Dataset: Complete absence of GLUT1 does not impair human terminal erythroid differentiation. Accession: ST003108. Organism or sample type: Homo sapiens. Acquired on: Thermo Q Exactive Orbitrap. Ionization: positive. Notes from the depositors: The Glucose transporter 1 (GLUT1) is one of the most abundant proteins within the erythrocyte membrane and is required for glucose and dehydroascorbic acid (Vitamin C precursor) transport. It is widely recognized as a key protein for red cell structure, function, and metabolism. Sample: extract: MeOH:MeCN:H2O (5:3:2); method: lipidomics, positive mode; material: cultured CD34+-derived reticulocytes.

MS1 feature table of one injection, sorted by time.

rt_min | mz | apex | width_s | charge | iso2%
1.62 | 508.3398 | 6.2e4 | 8 | - | -
1.62 | 792.4284 | 5.0e4 | 8 | - | -
1.62 | 606.3039 | 4.7e4 | 10 | - | -
1.62 | 283.2259 | 3.3e4 | 10 | - | -
1.62 | 341.1958 | 1.7e4 | 7 | - | -
1.64 | 267.1225 | 1.8e5 | 4 | - | -
1.64 | 548.3170 | 1.5e5 | 5 | - | -
1.64 | 668.3757 | 7.5e4 | 8 | - | -
1.64 | 570.3556 | 3.3e4 | 8 | - | -
1.66 | 512.4156 | 1.5e5 | 8 | 1 | -
1.66 | 394.2712 | 6.0e4 | 14 | - | -
1.66 | 752.3979 | 4.2e4 | 5 | - | -
1.66 | 229.1434 | 1.9e4 | 22 | - | -
1.68 | 468.3894 | 1.9e5 | 9 | 1 | -
1.68 | 313.2733 | 1.9e5 | 9 | - | -
1.68 | 556.3030 | 1.5e5 | 5 | - | -
1.68 | 415.3203 | 8.6e4 | 4 | - | -
1.68 | 205.1103 | 3.9e4 | 96 | - | -
1.68 | 158.0488 | 3.2e4 | 95 | - | -
1.68 | 489.3172 | 3.1e4 | 8 | - | -
1.68 | 790.5875 | 2.5e4 | 12 | - | -
1.68 | 227.1641 | 2.0e4 | 53 | - | -
1.71 | 424.3627 | 2.0e5 | 5 | 1 | -
1.71 | 402.3573 | 1.9e5 | 5 | - | -
1.71 | 608.3553 | 1.4e5 | 5 | - | -
1.71 | 408.2871 | 8.7e4 | 23 | - | -
1.71 | 624.3862 | 8.4e4 | 6 | - | -
1.71 | 648.3861 | 6.6e4 | 14 | - | -
1.71 | 682.3903 | 5.6e4 | 6 | - | -
1.71 | 463.3165 | 4.6e4 | 23 | - | -
1.71 | 746.5613 | 4.6e4 | 12 | - | -
1.71 | 263.1597 | 3.7e4 | 35 | - | -
1.71 | 445.2917 | 3.5e4 | 9 | - | -
1.71 | 134.1176 | 3.4e4 | 119 | - | -
1.71 | 218.1064 | 3.1e4 | 60 | - | -
1.71 | 217.0256 | 2.7e4 | 59 | - | -
1.71 | 213.1484 | 2.6e4 | 83 | - | -
1.71 | 371.3155 | 2.0e4 | 61 | - | -
1.73 | 316.3207 | 1.8e5 | 4 | - | -
1.73 | 375.7664 | 1.6e5 | 4 | - | -
1.73 | 750.5247 | 1.5e5 | 4 | 1 | -
1.73 | 363.3101 | 9.8e4 | 5 | - | -
1.73 | 380.3366 | 8.8e4 | 5 | - | -
1.73 | 474.2708 | 6.4e4 | 17 | - | -
1.73 | 702.5352 | 6.1e4 | 12 | - | -
1.73 | 251.1853 | 2.3e4 | 43 | - | -
1.75 | 504.3083 | 1.2e5 | 9 | 1 | -
1.75 | 708.4064 | 9.9e4 | 6 | - | -
1.75 | 700.3756 | 9.5e4 | 6 | - | -
1.75 | 658.5091 | 8.9e4 | 12 | - | -
1.75 | 706.3925 | 4.8e4 | 8 | - | -
1.75 | 763.4705 | 3.5e4 | 10 | - | -
1.75 | 408.3617 | 3.4e4 | 13 | - | -
1.75 | 507.2857 | 2.7e4 | 39 | - | -
1.77 | 544.3370 | 2.0e5 | 7 | - | -
1.77 | 638.3655 | 1.5e5 | 7 | - | -
1.77 | 297.1694 | 1.4e5 | 8 | - | -
1.77 | 614.4831 | 1.2e5 | 12 | 1 | -
1.77 | 634.3708 | 8.0e4 | 7 | - | -
1.77 | 692.4473 | 7.0e4 | 7 | - | -
1.77 | 620.4279 | 4.1e4 | 13 | - | -
1.77 | 285.2422 | 4.1e4 | 33 | - | -
1.77 | 621.3954 | 3.8e4 | 13 | - | -
1.77 | 223.1692 | 2.5e4 | 85 | - | -
1.77 | 170.1539 | 2.3e4 | 60 | - | -
1.77 | 241.1222 | 2.3e4 | 38 | - | -
1.77 | 197.1172 | 2.1e4 | 65 | - | -
1.79 | 570.4570 | 1.7e5 | 13 | 1 | -
1.79 | 572.3708 | 1.7e5 | 5 | - | -
1.79 | 664.3812 | 1.5e5 | 10 | - | -
1.79 | 592.3608 | 1.0e5 | 5 | - | -
1.79 | 636.3867 | 9.1e4 | 9 | - | -
1.79 | 566.3449 | 9.0e4 | 7 | - | -
1.79 | 286.3101 | 5.6e4 | 8 | - | -
1.79 | 311.1039 | 5.3e4 | 9 | - | -
1.79 | 421.2245 | 5.0e4 | 8 | - | -
1.79 | 225.1596 | 2.7e4 | 78 | - | -
1.79 | 199.1804 | 2.2e4 | 76 | - | -
1.81 | 367.3358 | 1.8e5 | 4 | - | -
1.81 | 582.3765 | 1.6e5 | 8 | - | -
1.81 | 720.4072 | 1.0e5 | 10 | - | -
1.81 | 412.3896 | 9.3e4 | 7 | - | -
1.81 | 237.1120 | 9.3e4 | 7 | - | -
1.81 | 219.1742 | 9.1e4 | 7 | - | -
1.81 | 249.1849 | 5.6e4 | 8 | - | -
1.81 | 503.3334 | 3.4e4 | 9 | - | -
1.81 | 459.3071 | 3.3e4 | 21 | - | -
1.81 | 199.0754 | 2.7e4 | 70 | - | -
1.81 | 193.1222 | 2.5e4 | 9 | - | -
1.84 | 463.1304 | 1.6e5 | 7 | - | -
1.84 | 303.2317 | 1.6e5 | 4 | - | -
1.84 | 297.0823 | 1.6e5 | 5 | - | -
1.84 | 336.3258 | 1.5e5 | 5 | - | -
1.84 | 1165.7459 | 1.3e5 | 5 | 1 | -
1.84 | 666.3609 | 1.1e5 | 4 | - | -
1.84 | 445.1199 | 8.6e4 | 4 | - | -
1.84 | 704.4440 | 6.4e4 | 8 | - | -
1.84 | 465.3327 | 2.9e4 | 13 | - | -
1.86 | 655.4205 | 2.0e5 | 5 | - | -
1.86 | 711.3851 | 1.8e5 | 7 | - | -
1.86 | 410.3739 | 1.7e5 | 5 | - | -
1.86 | 548.3711 | 1.2e5 | 5 | - | -
1.86 | 352.3207 | 1.1e5 | 7 | - | -
1.86 | 618.3763 | 8.0e4 | 10 | 1 | -
1.86 | 696.4152 | 7.0e4 | 4 | - | -
1.86 | 409.3495 | 5.1e4 | 7 | - | -
1.86 | 445.6359 | 3.5e4 | 7 | 3 | -
1.86 | 417.2993 | 3.3e4 | 12 | - | -
1.86 | 662.4028 | 2.3e4 | 7 | - | -
1.88 | 421.2710 | 1.0e5 | 9 | - | -
1.88 | 672.5250 | 6.3e4 | 7 | - | -
1.88 | 748.4387 | 4.8e4 | 7 | - | -
1.88 | 678.3969 | 3.8e4 | 8 | - | -
1.88 | 137.0961 | 2.5e4 | 77 | - | -
1.90 | 468.3086 | 1.0e5 | 4 | - | -
1.90 | 394.3527 | 1.0e5 | 13 | - | -
1.90 | 628.4989 | 1.0e5 | 8 | - | -
1.90 | 662.4385 | 9.3e4 | 9 | 1 | -
1.90 | 667.9499 | 9.1e4 | 5 | 2 | -
1.90 | 604.3610 | 6.6e4 | 7 | - | -
1.90 | 894.5313 | 5.8e4 | 9 | - | -
1.90 | 377.3261 | 5.4e4 | 13 | - | -
1.90 | 498.4378 | 5.3e4 | 7 | - | -
1.90 | 674.4022 | 3.1e4 | 12 | - | -
1.90 | 415.2811 | 2.7e4 | 8 | - | -
1.90 | 413.2655 | 2.6e4 | 11 | - | -
1.90 | 237.2212 | 2.3e4 | 69 | - | -
1.92 | 494.3605 | 1.3e5 | 5 | - | -
1.92 | 420.3318 | 1.2e5 | 8 | - | -
1.92 | 584.4727 | 1.2e5 | 8 | 1 | -
1.92 | 634.4066 | 1.1e5 | 10 | - | -
1.92 | 506.3245 | 1.0e5 | 7 | - | -
1.92 | 692.4121 | 9.3e4 | 12 | - | -
1.92 | 775.4984 | 8.8e4 | 5 | 1 | -
1.92 | 702.3980 | 6.7e4 | 22 | - | -
1.92 | 730.4660 | 6.1e4 | 7 | - | -
1.92 | 550.3509 | 6.1e4 | 5 | - | -
1.92 | 461.3587 | 5.8e4 | 8 | - | -
1.92 | 536.3712 | 5.5e4 | 9 | - | -
1.92 | 171.1379 | 4.4e4 | 22 | - | -
1.92 | 607.3795 | 3.8e4 | 7 | - | -
1.92 | 211.1440 | 3.1e4 | 131 | - | -
1.92 | 261.1801 | 2.7e4 | 50 | - | -
1.92 | 716.4477 | 2.6e4 | 9 | - | -
1.95 | 540.4468 | 1.6e5 | 8 | 1 | -
1.95 | 399.3256 | 1.6e5 | 5 | - | -
1.95 | 678.4328 | 1.1e5 | 5 | - | -
1.95 | 706.4274 | 8.2e4 | 7 | - | -
1.95 | 736.4764 | 6.0e4 | 4 | - | -
1.95 | 704.4124 | 5.6e4 | 7 | - | -
1.95 | 674.4368 | 4.7e4 | 7 | - | -
1.97 | 778.5576 | 1.2e5 | 5 | - | -
1.97 | 417.3357 | 1.1e5 | 8 | - | -
1.97 | 630.3758 | 4.4e4 | 7 | - | -
1.97 | 908.5104 | 2.6e4 | 5 | - | -
1.99 | 636.3874 | 1.9e5 | 5 | - | -
1.99 | 676.4537 | 1.4e5 | 9 | 1 | -
1.99 | 312.3620 | 1.1e5 | 5 | - | -
1.99 | 634.4447 | 9.9e4 | 6 | - | -
1.99 | 676.4179 | 7.2e4 | 12 | - | -
1.99 | 610.4064 | 6.7e4 | 10 | - | -
1.99 | 636.4575 | 6.6e4 | 8 | - | -
1.99 | 892.5167 | 5.0e4 | 8 | 1 | -
1.99 | 632.3920 | 4.9e4 | 17 | - | -
1.99 | 864.5576 | 4.8e4 | 10 | - | -
1.99 | 981.2777 | 3.8e4 | 94 | 1 | -
1.99 | 734.4599 | 3.7e4 | 9 | - | -
1.99 | 355.2848 | 2.9e4 | 6 | - | -
1.99 | 200.0957 | 2.8e4 | 60 | - | -
2.01 | 506.3603 | 1.8e5 | 5 | - | -
2.01 | 850.5786 | 1.7e5 | 8 | 1 | -
2.01 | 590.3816 | 1.3e5 | 8 | - | -
2.01 | 439.3418 | 1.1e5 | 8 | - | -
2.01 | 353.3410 | 8.8e4 | 9 | - | -
2.01 | 672.4194 | 7.9e4 | 14 | - | -
2.01 | 874.5070 | 6.7e4 | 10 | - | -
2.01 | 295.2265 | 4.1e4 | 25 | - | -
2.01 | 718.4267 | 3.6e4 | 5 | - | -
2.01 | 473.3227 | 3.4e4 | 5 | - | -
2.01 | 984.2320 | 2.6e4 | 102 | - | -
2.03 | 592.3966 | 1.7e5 | 8 | - | -
2.03 | 878.5370 | 1.5e5 | 9 | 1 | -
2.03 | 848.5625 | 1.4e5 | 10 | 1 | -
2.03 | 639.4266 | 1.4e5 | 5 | - | -
2.03 | 408.3680 | 1.3e5 | 8 | - | -
2.03 | 228.1956 | 1.1e5 | 8 | - | -
2.03 | 673.4512 | 1.0e5 | 5 | - | -
2.03 | 846.5491 | 1.0e5 | 10 | 1 | -
2.03 | 501.3322 | 9.0e4 | 6 | - | -
2.03 | 664.4187 | 7.5e4 | 9 | - | -
2.03 | 806.5150 | 7.4e4 | 13 | 1 | -
2.03 | 391.3410 | 6.5e4 | 5 | - | -
2.03 | 660.4230 | 5.9e4 | 14 | - | -
2.03 | 493.3629 | 5.8e4 | 14 | - | -
2.03 | 646.4071 | 4.8e4 | 22 | - | -
2.03 | 720.4780 | 4.3e4 | 5 | - | -
2.03 | 617.1795 | 4.3e4 | 65 | - | -
2.03 | 173.1284 | 3.5e4 | 134 | - | -
2.03 | 980.2771 | 3.4e4 | 110 | - | -
2.03 | 297.2787 | 2.9e4 | 30 | - | -
